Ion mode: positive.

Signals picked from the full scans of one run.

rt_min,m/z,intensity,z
15.36,113.965,1.8e1,-
15.36,533.497,1.6e1,-
15.36,182.198,1.2e1,-
15.36,314.914,8.1e0,-
15.36,596.619,3.0e1,-
15.36,146.986,2.9e1,-
15.36,138.989,2.8e1,-
15.36,492.454,1.7e1,-
15.37,142.994,3.7e1,-
15.37,526.541,3.3e1,-
15.37,508.495,2.9e1,-
15.37,633.635,2.2e1,-
15.37,542.579,1.7e1,-
15.37,629.572,1.6e1,-
15.38,522.511,3.3e1,-
15.38,568.587,2.6e1,-
15.38,605.590,2.4e1,-
15.38,313.917,2.0e1,-
15.38,621.631,1.6e1,-
15.38,583.588,1.3e1,-
15.38,663.692,1.3e1,-
15.38,215.896,1.2e1,-
15.39,646.638,2.6e1,-
15.39,628.596,1.9e1,-
15.39,635.637,1.8e1,-
15.40,622.634,3.6e1,-
15.40,494.813,2.0e1,-
15.40,664.693,1.9e1,-
15.41,510.518,3.8e1,-
15.41,546.512,3.1e1,-
15.41,537.541,2.5e1,-
15.41,102.133,1.9e1,-
15.41,642.622,1.6e1,-
15.42,634.632,3.5e1,-
15.42,496.499,3.2e1,-
15.42,525.541,2.1e1,-
15.42,639.641,1.4e1,-
15.42,554.582,3.5e1,-
15.42,146.988,3.0e1,-
15.42,244.894,1.8e1,-
15.42,157.002,1.7e1,-
15.42,589.538,1.7e1,-
15.42,682.648,1.1e1,-
15.43,660.648,2.7e1,-
15.43,494.473,2.4e1,-
15.43,619.610,1.9e1,-
15.44,512.523,2.7e1,-
15.44,109.525,1.3e1,-
15.45,115.970,3.8e1,-
15.45,579.587,2.5e1,-
15.45,532.506,2.2e1,-
15.45,927.269,2.0e1,-
15.45,246.895,9.2e0,-
15.46,590.578,4.2e1,-
15.46,594.605,3.8e1,-
15.46,690.722,1.7e1,-
15.46,583.618,1.4e1,-
15.47,610.640,2.9e1,-
15.47,664.676,2.5e1,-
15.47,614.582,2.4e1,-
15.47,595.601,2.1e1,-
15.47,672.643,1.9e1,-
15.47,603.585,1.9e1,-
15.47,493.454,8.1e0,-
15.47,606.605,3.5e1,-
15.47,102.092,1.6e1,-
15.47,149.944,6.1e0,-
15.48,510.506,4.4e1,-
15.48,569.590,2.3e1,-
15.48,499.514,1.2e1,-
15.48,102.511,1.1e1,-
15.48,273.268,8.1e0,-
15.49,604.596,4.1e1,-
15.49,636.650,3.8e1,-
15.49,618.623,3.2e1,-
15.49,650.671,2.9e1,-
15.49,575.548,2.0e1,-
15.49,547.502,1.4e1,-
15.50,618.608,3.9e1,-
15.50,244.893,1.6e1,-
15.50,183.969,1.5e1,-
15.50,702.718,1.5e1,-
15.50,716.705,1.1e1,-
15.50,557.595,9.1e0,-
15.51,596.617,3.6e1,-
15.51,542.565,2.1e1,-
15.51,273.180,1.6e1,-
15.51,647.642,1.6e1,-
15.52,592.595,3.8e1,-
15.52,568.596,3.3e1,-
15.52,591.576,2.4e1,-
15.52,600.549,1.5e1,-
15.52,513.530,9.1e0,-
15.53,540.563,3.9e1,-
15.53,539.554,2.0e1,-
15.53,555.568,1.5e1,-
15.53,716.213,1.4e1,-
15.53,671.646,1.2e1,-
15.53,245.890,3.5e1,-
15.53,186.988,3.5e1,-
15.53,565.569,2.7e1,-
15.53,586.555,2.0e1,-
15.53,626.572,1.6e1,-
15.53,105.961,1.4e1,-
15.53,182.200,1.4e1,-
15.54,115.968,3.8e1,-
15.54,630.602,3.3e1,-
15.54,619.593,2.0e1,-
15.54,100.962,1.8e1,-
15.54,651.654,1.8e1,-
15.54,654.340,8.1e0,-
15.55,608.626,3.8e1,-
15.55,284.923,3.6e1,-
15.55,644.617,3.1e1,-
15.55,663.665,1.9e1,-
15.55,456.464,1.5e1,-
15.55,521.506,1.2e1,-
15.55,109.521,7.0e0,-
15.56,549.535,2.5e1,-
15.56,535.524,2.2e1,-
15.56,645.628,1.6e1,-
15.56,114.020,1.6e1,-
15.56,136.029,1.1e1,-
15.56,657.632,1.1e1,-
15.57,604.583,4.4e1,-
15.57,620.620,3.8e1,-
15.57,548.534,3.6e1,-
15.57,146.987,2.7e1,-
15.57,498.517,2.4e1,-
15.57,664.694,2.1e1,-
15.57,525.537,1.9e1,-
15.57,500.513,1.8e1,-
15.57,698.671,1.7e1,-
15.57,486.512,1.3e1,-
15.58,560.525,2.7e1,-
15.58,101.511,2.7e1,-
15.58,593.582,2.3e1,-
15.58,509.491,1.9e1,-
15.58,110.025,1.6e1,-
15.58,530.487,1.2e1,-
15.58,113.515,7.1e0,-
15.58,574.545,3.3e1,-
15.58,165.995,3.0e1,-
15.58,551.547,2.9e1,-
15.58,523.522,1.8e1,-
15.58,547.519,1.6e1,-
15.58,615.571,1.6e1,-
15.58,587.560,1.3e1,-
15.58,707.703,1.3e1,-
15.58,313.922,1.2e1,-
15.59,581.583,3.0e1,-
15.59,453.799,2.3e1,-
15.59,621.633,2.3e1,-
15.59,673.646,1.2e1,-
15.59,543.481,6.1e0,-
15.60,580.598,4.2e1,-
15.60,510.505,4.1e1,-
15.60,115.971,3.0e1,-
15.60,140.969,2.6e1,-
15.60,612.547,1.8e1,-
15.61,534.511,3.2e1,-
15.61,142.999,2.6e1,-
15.61,669.648,9.1e0,-
15.62,632.614,4.0e1,-
15.62,520.496,2.7e1,-
15.62,642.615,1.7e1,-
15.62,643.606,1.3e1,-
15.62,224.998,1.1e1,-
15.62,102.508,1.0e1,-
15.63,692.703,2.1e1,-
15.64,648.655,4.2e1,-
15.64,518.482,2.6e1,-
15.64,429.417,1.7e1,-
15.64,137.971,1.3e1,-
15.64,442.463,7.1e0,-
15.64,674.653,2.5e1,-
15.64,611.637,1.9e1,-
15.65,602.585,3.4e1,-
15.65,619.599,2.8e1,-
15.65,664.677,2.6e1,-
15.65,494.481,2.5e1,-
15.65,628.584,2.5e1,-
15.65,506.474,1.7e1,-
15.65,241.899,1.7e1,-
15.65,573.538,1.2e1,-
15.66,604.585,4.1e1,1
15.66,496.494,3.1e1,-
15.66,591.577,2.8e1,-
15.66,110.022,1.9e1,-
15.66,687.662,1.2e1,-
15.66,301.154,1.0e1,-
15.67,606.600,4.3e1,-
15.67,145.962,3.4e1,-
15.67,581.595,2.2e1,-
15.68,632.629,3.9e1,-
15.68,616.598,3.7e1,1
15.68,556.562,2.7e1,-
15.68,649.643,2.1e1,-
15.68,537.529,2.1e1,-
15.68,156.997,1.3e1,-
15.69,607.608,3.4e1,-
15.69,609.618,2.5e1,-
15.69,498.515,2.5e1,-
15.69,615.579,1.6e1,-
15.69,547.509,1.4e1,-
15.69,928.260,1.4e1,-
15.69,673.641,1.3e1,-
15.69,713.680,1.1e1,-
15.69,714.702,1.1e1,-
15.69,576.554,4.3e1,-
15.69,284.925,3.6e1,-
15.70,105.963,1.2e1,-
15.71,554.579,4.3e1,-
15.71,841.538,4.2e1,1
15.71,138.984,3.2e1,-
15.71,570.610,2.3e1,-
15.71,586.555,2.1e1,-
15.71,637.640,2.0e1,-
15.72,540.554,4.4e1,-
15.72,618.605,4.4e1,-
15.72,567.581,3.4e1,-
15.72,764.457,3.1e1,-
15.72,598.630,1.6e1,-
15.72,691.689,1.6e1,-
15.72,825.528,4.5e0,-
15.73,581.589,3.4e1,-
15.73,621.612,2.9e1,-
15.73,686.676,2.2e1,-
15.73,679.691,1.8e1,-
15.73,100.088,7.6e0,-
15.74,496.503,2.9e1,-
15.74,605.604,2.8e1,-
15.74,141.957,2.8e1,-
15.74,649.657,2.6e1,-
15.74,570.483,2.1e1,-
15.74,157.090,1.2e1,-
15.75,526.541,3.9e1,-
15.75,593.593,3.2e1,-
15.75,102.134,1.8e1,-
15.75,588.562,4.4e1,-
15.75,539.547,2.7e1,-
15.75,665.671,1.9e1,-
15.75,514.544,1.6e1,-
15.75,547.519,1.4e1,-
15.75,125.968,9.7e0,-
15.75,442.446,7.2e0,-
15.76,223.996,4.2e1,-
15.76,596.616,3.8e1,-
15.76,565.554,2.9e1,-
15.76,506.479,2.3e1,-
15.76,142.993,1.8e1,-
15.76,706.736,1.4e1,-
15.76,530.477,1.4e1,-
15.76,244.893,1.3e1,-
15.77,624.650,3.4e1,-
15.77,555.581,2.3e1,-
15.77,182.196,1.7e1,-
15.77,625.553,9.7e0,-
15.78,553.564,3.5e1,-
15.78,551.545,2.8e1,-
15.78,509.507,2.4e1,-
15.78,273.178,1.7e1,-
15.78,657.642,1.4e1,-
15.78,714.709,1.4e1,-
15.79,614.553,3.0e1,-
15.79,520.490,2.6e1,-
15.79,641.587,1.1e1,-
15.79,136.026,1.0e1,-
15.80,567.570,3.1e1,-
15.80,635.635,2.5e1,-
15.80,704.712,2.3e1,-
15.80,656.627,2.0e1,-
15.80,718.731,1.3e1,-
15.80,411.254,7.1e0,-
15.80,186.990,3.4e1,-
15.80,560.519,3.2e1,-
15.80,600.560,3.0e1,-
15.80,603.586,2.6e1,-
15.80,546.514,2.5e1,-
15.80,102.131,2.4e1,-
15.80,563.557,2.1e1,-
15.80,689.692,1.9e1,-
15.80,109.522,7.1e0,-
15.81,524.531,4.3e1,-
15.81,676.687,2.8e1,-
15.81,661.657,2.4e1,-
15.81,110.024,1.9e1,-
15.81,714.694,1.4e1,-
15.81,156.991,8.1e0,-
15.81,117.963,6.1e0,-
15.82,112.524,4.3e1,-
15.82,557.616,1.2e1,-
15.82,768.748,1.1e1,-
15.83,618.618,4.4e1,-
15.83,512.530,3.4e1,-
15.83,631.603,2.3e1,-
15.83,397.215,1.3e1,-
15.84,593.598,3.6e1,-
15.84,726.696,1.1e1,-
15.84,171.155,8.0e0,-
15.85,616.587,3.7e1,-
15.85,565.559,3.1e1,-
15.85,672.658,2.6e1,-
15.85,572.541,2.2e1,-
15.85,539.555,1.9e1,-
15.85,102.511,6.1e0,-
15.86,588.566,3.9e1,-
15.86,630.611,3.5e1,-
15.86,607.599,3.5e1,-
15.86,633.613,2.6e1,-
15.86,140.967,2.0e1,-
15.86,657.605,1.3e1,-
15.86,642.610,3.0e1,-
15.86,654.635,2.6e1,-
15.86,244.887,1.5e1,-
15.86,112.117,7.0e0,-
15.86,172.989,5.1e0,-
15.87,644.623,3.5e1,-
15.87,510.506,3.4e1,-
15.87,497.499,1.6e1,-
15.87,384.351,1.6e1,-
15.87,653.672,1.5e1,-
15.87,101.513,1.3e1,-
15.88,112.522,3.8e1,1
15.88,141.962,3.6e1,-
15.88,560.530,3.5e1,-
15.88,577.550,3.3e1,-
15.88,600.555,3.0e1,-
15.88,553.549,2.8e1,-
15.88,223.997,2.6e1,-
15.88,525.532,2.2e1,-
15.88,100.964,1.1e1,-
15.89,145.962,2.5e1,-
15.89,649.661,2.5e1,-
15.89,628.591,2.3e1,-
15.89,523.519,1.9e1,-
15.89,673.649,1.7e1,-
15.89,513.531,1.6e1,-
15.89,706.713,1.6e1,-
15.89,518.476,1.3e1,-
15.90,508.496,3.1e1,-
15.90,586.549,2.9e1,-
15.90,617.599,2.8e1,-
15.90,674.673,2.3e1,-
15.90,113.969,1.4e1,-
15.91,581.598,3.9e1,-
15.91,100.016,3.0e1,-
15.91,601.571,1.9e1,-
15.91,541.562,1.9e1,-
15.91,712.669,1.5e1,-
15.91,619.460,8.1e0,-
15.91,646.638,3.6e1,1
15.91,625.644,2.1e1,-
15.91,601.559,2.0e1,-
15.91,441.334,1.7e1,-
15.91,744.752,1.7e1,-
15.91,707.727,1.1e1,-
15.92,619.592,3.5e1,-
15.92,663.666,2.7e1,-
15.92,603.581,2.6e1,-
15.92,645.624,2.5e1,-
15.92,597.620,2.4e1,-
15.92,927.255,1.8e1,-
15.93,610.637,4.3e1,-
15.93,380.215,6.1e0,-
15.94,602.571,3.9e1,-
15.94,496.490,2.4e1,-
15.94,182.194,2.1e1,-
15.94,115.969,1.6e1,-
15.94,625.556,1.3e1,-
15.94,492.464,1.1e1,-
15.94,502.445,8.1e0,-
15.95,603.571,3.0e1,-
15.95,498.516,2.7e1,-
15.95,555.588,2.0e1,-
15.95,637.669,1.8e1,-
15.96,607.602,3.2e1,-
15.96,715.209,2.3e1,-
15.96,142.997,2.2e1,-
15.96,687.664,1.0e1,-
15.97,588.554,3.3e1,-
15.97,680.722,1.9e1,-
15.97,140.998,4.0e1,-
15.97,103.962,2.4e1,-
15.97,170.104,1.2e1,-
15.98,101.016,1.6e1,-
15.98,671.631,9.3e0,-
15.99,688.687,3.6e1,-
15.99,141.002,3.2e1,-
15.99,224.000,2.9e1,-
15.99,539.544,2.7e1,-
15.99,572.516,2.3e1,-
15.99,684.657,2.1e1,-
15.99,730.721,1.8e1,-
15.99,685.658,1.6e1,-
15.99,514.530,1.6e1,-
15.99,486.507,1.5e1,-
15.99,478.445,1.0e1,-
16.00,522.508,3.9e1,-
16.00,593.594,3.0e1,-
